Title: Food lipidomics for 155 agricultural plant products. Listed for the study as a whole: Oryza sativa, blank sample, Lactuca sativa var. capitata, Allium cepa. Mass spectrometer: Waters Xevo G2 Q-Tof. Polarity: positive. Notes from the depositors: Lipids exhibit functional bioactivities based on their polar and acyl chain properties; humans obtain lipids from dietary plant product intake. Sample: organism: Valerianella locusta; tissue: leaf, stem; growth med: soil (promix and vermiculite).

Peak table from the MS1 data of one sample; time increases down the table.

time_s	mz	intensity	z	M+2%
512	912.791	7.8e2	-	-
512	1094.991	6.1e2	1	-
512	808.508	5.6e2	-	-
512	808.545	5.3e2	-	-
513	727.666	7.3e2	-	-
513	825.728	4.3e2	-	-
513	392.291	3.5e2	-	-
513	535.428	3.4e2	-	-
513	825.768	9.8e2	-	-
513	923.584	9.5e2	-	-
513	925.587	7.4e2	-	-
513	873.580	6.3e2	-	-
513	633.643	6.2e2	-	-
513	241.201	5.0e2	-	-
513	718.664	2.9e2	-	-
513	853.769	2.7e2	-	-
514	1043.883	1.1e3	-	-
514	669.619	8.8e2	-	-
514	1091.703	8.4e2	1	-
514	812.732	7.6e2	-	-
514	1035.873	6.1e2	1	-
514	877.774	4.5e2	-	-
514	913.785	4.3e2	-	-
514	424.783	3.3e2	-	-
514	903.795	2.8e2	-	-
514	171.144	2.6e2	-	-
515	836.766	1.2e3	-	-
515	1041.870	1.2e3	-	-
515	941.826	8.9e2	1	-
515	959.816	7.2e2	-	-
515	673.596	6.0e2	-	-
515	167.037	5.0e2	-	-
515	758.576	4.9e2	1	-
515	1003.869	8.7e2	1	-
515	1089.725	7.2e2	1	-
515	766.665	4.8e2	-	-
515	1130.935	4.8e2	-	-
515	1042.925	3.3e2	-	-
516	705.630	1.2e3	-	-
516	673.574	7.7e2	-	-
